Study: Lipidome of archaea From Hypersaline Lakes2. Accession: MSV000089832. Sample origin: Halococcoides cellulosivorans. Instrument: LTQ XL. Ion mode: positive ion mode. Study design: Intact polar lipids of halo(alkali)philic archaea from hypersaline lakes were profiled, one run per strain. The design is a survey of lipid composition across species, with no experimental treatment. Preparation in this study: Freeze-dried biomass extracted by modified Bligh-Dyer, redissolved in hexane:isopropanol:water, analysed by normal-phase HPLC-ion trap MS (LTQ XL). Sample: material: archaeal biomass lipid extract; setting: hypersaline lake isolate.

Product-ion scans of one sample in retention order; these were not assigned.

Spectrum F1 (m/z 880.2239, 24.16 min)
peaks = [(528.325,19),(579.597,31),(598.517,35),(603.620,14),(608.982,16),(687.182,15),(845.919,13),(861.510,30),(863.443,25),(877.787,100)]

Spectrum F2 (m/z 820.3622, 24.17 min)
peaks = [(247.221,42),(269.123,41),(523.930,8),(525.048,21),(527.437,64),(528.324,43),(543.510,100),(547.439,24),(619.382,12),(801.460,10)]

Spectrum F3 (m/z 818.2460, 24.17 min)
peaks = [(247.172,38),(293.300,41),(503.459,27),(527.465,100),(547.534,47),(591.512,81),(619.381,92),(620.398,34),(800.644,45),(816.172,29)]

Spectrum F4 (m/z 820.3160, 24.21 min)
peaks = [(177.118,6),(247.140,27),(269.102,50),(524.673,9),(527.345,60),(528.444,20),(543.513,100),(547.430,22),(619.468,6),(801.266,10)]

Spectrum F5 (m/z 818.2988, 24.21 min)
peaks = [(247.235,37),(522.971,20),(524.612,19),(527.444,100),(547.648,17),(591.395,9),(619.334,18),(799.593,9),(805.373,7),(816.547,7)]

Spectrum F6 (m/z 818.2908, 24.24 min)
peaks = [(247.092,89),(522.323,15),(524.684,34),(527.444,100),(543.518,10),(547.414,12),(575.424,8),(591.505,23),(619.319,20),(799.306,8)]

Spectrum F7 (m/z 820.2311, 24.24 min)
peaks = [(247.119,63),(269.070,49),(522.685,10),(523.503,8),(524.806,23),(527.383,95),(528.339,12),(543.410,100),(547.454,24),(800.859,13)]

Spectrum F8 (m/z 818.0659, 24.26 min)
peaks = [(247.090,100),(248.141,6),(520.465,6),(521.197,11),(522.152,5),(524.815,9),(527.483,16),(547.455,9),(591.401,9),(619.405,6)]

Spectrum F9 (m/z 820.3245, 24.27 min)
peaks = [(247.039,67),(269.133,52),(522.407,10),(523.225,8),(524.862,20),(527.435,61),(543.427,100),(547.525,23),(667.758,8),(801.251,8)]

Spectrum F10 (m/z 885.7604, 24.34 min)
peaks = [(247.165,9),(248.102,2),(269.084,46),(543.444,28),(544.431,5),(609.454,4),(611.471,100),(612.480,30),(613.476,3),(731.786,5)]

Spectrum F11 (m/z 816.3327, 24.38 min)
peaks = [(247.208,100),(248.287,18),(543.508,36),(575.640,18),(751.679,24),(779.628,41),(780.764,20),(797.746,59),(799.607,44),(814.769,41)]

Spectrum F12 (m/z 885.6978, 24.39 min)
peaks = [(247.105,7),(269.081,50),(270.122,3),(543.329,28),(544.415,6),(609.558,7),(611.402,100),(612.438,28),(731.807,5),(732.847,3)]

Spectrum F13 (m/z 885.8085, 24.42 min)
peaks = [(247.088,6),(269.076,49),(543.355,29),(544.428,7),(609.497,10),(611.364,100),(612.417,28),(613.516,3),(731.773,4),(732.805,3)]

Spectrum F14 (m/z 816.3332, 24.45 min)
peaks = [(247.195,100),(269.080,4),(381.344,3),(520.273,3),(520.902,17),(525.025,3),(543.380,11),(663.541,3),(799.096,4),(799.908,3)]

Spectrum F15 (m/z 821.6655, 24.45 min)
peaks = [(177.046,5),(247.059,3),(269.132,61),(543.376,100),(544.424,21),(545.421,5),(547.433,26),(548.430,6),(667.739,5),(668.849,3)]

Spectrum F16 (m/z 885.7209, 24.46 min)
peaks = [(247.121,7),(269.073,57),(270.159,3),(543.406,31),(544.450,6),(609.451,18),(610.593,7),(611.407,100),(612.447,30),(731.753,4)]

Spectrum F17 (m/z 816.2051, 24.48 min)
peaks = [(247.055,100),(269.157,24),(383.674,12),(520.107,11),(521.250,10),(543.406,51),(545.616,10),(663.576,7),(779.759,14),(799.670,16)]

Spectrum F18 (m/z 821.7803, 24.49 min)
peaks = [(177.093,5),(269.070,60),(270.075,3),(543.456,100),(544.421,23),(545.437,6),(547.337,26),(548.435,6),(667.732,5)]

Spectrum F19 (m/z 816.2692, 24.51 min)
peaks = [(247.081,100),(269.171,16),(520.736,22),(524.229,5),(525.222,3),(543.365,36),(781.502,3),(799.595,8),(814.699,2)]

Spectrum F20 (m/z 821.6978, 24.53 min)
peaks = [(177.093,5),(269.146,57),(270.087,3),(543.462,100),(544.460,19),(545.441,6),(547.368,26),(548.411,6),(667.611,4),(668.720,2)]

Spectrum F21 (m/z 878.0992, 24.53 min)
peaks = [(247.066,95),(577.664,48),(578.686,24),(579.811,31),(591.738,16),(843.931,52),(844.762,42),(859.105,39),(859.875,28),(875.768,100)]

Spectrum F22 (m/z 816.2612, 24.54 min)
peaks = [(173.165,3),(247.161,100),(269.003,30),(520.699,19),(521.341,8),(522.497,4),(524.653,6),(543.471,75),(663.725,4),(799.793,10)]

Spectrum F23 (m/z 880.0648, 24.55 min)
peaks = [(247.112,100),(269.114,15),(541.417,7),(588.996,3),(609.401,33),(727.834,2),(843.601,7),(844.821,5),(845.802,2),(877.836,4)]

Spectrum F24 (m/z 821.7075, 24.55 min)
peaks = [(177.099,5),(269.081,60),(270.171,3),(543.402,100),(544.409,23),(545.489,10),(546.711,3),(547.456,24),(548.410,5),(667.632,4)]

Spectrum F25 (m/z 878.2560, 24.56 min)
peaks = [(247.149,100),(577.770,7),(586.788,8),(591.725,4),(843.585,14),(844.797,17),(845.786,7),(859.484,4),(861.815,4),(875.813,9)]

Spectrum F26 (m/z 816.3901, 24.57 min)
peaks = [(177.138,2),(247.164,100),(248.109,3),(269.079,23),(520.886,20),(524.618,3),(543.523,60),(663.861,4)]

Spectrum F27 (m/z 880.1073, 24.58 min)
peaks = [(247.130,100),(269.140,11),(541.377,6),(587.043,5),(589.070,2),(609.489,31),(843.773,5),(844.659,5),(845.775,4),(877.671,3)]

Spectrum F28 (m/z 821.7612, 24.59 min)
peaks = [(177.125,6),(269.052,61),(270.072,3),(543.455,100),(544.506,22),(545.428,14),(546.359,3),(547.395,27),(548.404,6),(667.682,5)]

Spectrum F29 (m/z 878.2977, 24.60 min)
peaks = [(247.119,100),(577.779,4),(586.434,2),(587.248,4),(603.599,2),(841.688,7),(843.646,15),(844.675,13),(845.729,6),(859.677,3)]

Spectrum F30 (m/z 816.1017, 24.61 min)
peaks = [(177.158,3),(247.198,23),(269.114,43),(521.155,2),(543.381,100),(663.824,5),(797.622,2),(799.697,2)]
